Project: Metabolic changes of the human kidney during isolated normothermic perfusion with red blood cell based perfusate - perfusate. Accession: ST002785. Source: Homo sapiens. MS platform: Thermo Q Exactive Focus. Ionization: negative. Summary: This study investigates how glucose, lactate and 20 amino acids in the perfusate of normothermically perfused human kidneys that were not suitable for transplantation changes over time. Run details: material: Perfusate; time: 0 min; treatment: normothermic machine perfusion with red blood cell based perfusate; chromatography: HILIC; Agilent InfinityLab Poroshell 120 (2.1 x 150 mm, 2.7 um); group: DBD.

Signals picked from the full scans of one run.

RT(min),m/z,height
7.85,113.024,8.0e5
7.86,143.035,7.8e5
7.86,369.120,2.2e6
7.86,368.124,5.4e5
7.87,158.939,1.0e6
7.87,160.935,5.5e5
7.87,246.121,4.1e5
7.87,84.009,3.5e5
7.89,186.100,3.5e5
7.92,71.014,3.2e5
7.99,167.021,4.1e6
8.00,71.014,2.9e5
8.08,84.009,3.7e5
8.09,271.103,8.6e5
8.09,361.134,3.9e5
8.10,217.048,1.7e7
8.12,121.031,3.7e5
8.17,266.088,6.7e5
8.21,181.071,6.2e7
8.21,244.067,1.3e7
8.21,241.093,6.7e6
8.21,363.150,5.4e5
8.22,163.061,6.6e5
8.27,146.046,8.9e5
8.28,227.077,6.6e5
8.28,310.114,3.6e6
8.28,308.098,5.2e5
8.29,128.035,8.7e6
8.29,227.960,2.9e5
8.34,372.139,1.1e6
8.37,371.136,8.9e6
8.37,370.140,2.2e6
8.37,280.997,8.5e5
8.40,132.868,1.2e6
8.40,164.071,5.7e5
8.40,279.089,3.4e5
8.41,185.056,5.2e6
8.41,367.135,1.2e6
8.41,171.066,6.3e5
8.50,103.003,4.5e5
8.51,134.865,9.3e5
8.52,285.045,4.7e5
8.62,130.087,1.9e6
8.72,123.021,4.5e5
8.81,174.956,4.2e5
8.93,128.035,1.6e6
9.28,185.056,1.1e6
9.48,116.072,6.4e5
9.48,180.066,3.6e5
9.68,158.939,1.2e6
9.77,146.966,2.1e6
9.77,127.001,7.1e5
9.79,146.046,1.9e6
9.79,105.019,2.9e5
9.84,105.019,3.3e5
9.86,172.958,3.9e5
9.87,105.019,3.2e5
9.91,141.017,1.3e7
9.91,156.991,4.8e5
9.91,231.023,3.0e5
9.92,105.019,3.3e5
9.98,105.019,3.6e5
10.00,105.019,3.3e5
10.03,234.976,4.9e5
10.04,235.973,3.1e5
10.14,123.021,1.0e6
10.19,105.019,3.1e5
10.22,105.019,3.0e5
10.50,159.077,3.7e5
10.56,247.990,3.3e5
10.72,187.097,5.0e5
10.72,230.039,3.3e5
10.77,121.029,5.2e5
10.78,145.062,1.2e7
10.78,165.019,3.3e6
10.78,127.051,3.3e5
10.78,103.003,2.9e5
10.81,232.046,3.0e5
10.83,315.041,5.8e5
10.85,216.853,2.9e6
10.85,194.905,2.2e6
10.85,194.915,7.9e5
10.85,217.854,5.8e5
10.85,195.905,3.5e5
10.85,238.941,3.0e5
10.87,173.009,1.1e7
10.89,129.019,2.9e6
10.90,352.996,2.0e6
10.90,356.992,7.0e5
10.92,85.029,3.9e5
10.93,111.009,3.4e5
10.93,348.001,2.1e7
10.95,173.496,5.5e5
10.97,172.998,2.9e6
10.97,173.995,1.2e6
10.98,348.999,6.5e6
10.98,94.990,7.7e5
11.01,347.002,1.4e7
11.01,351.997,4.1e5
11.02,156.085,7.1e5
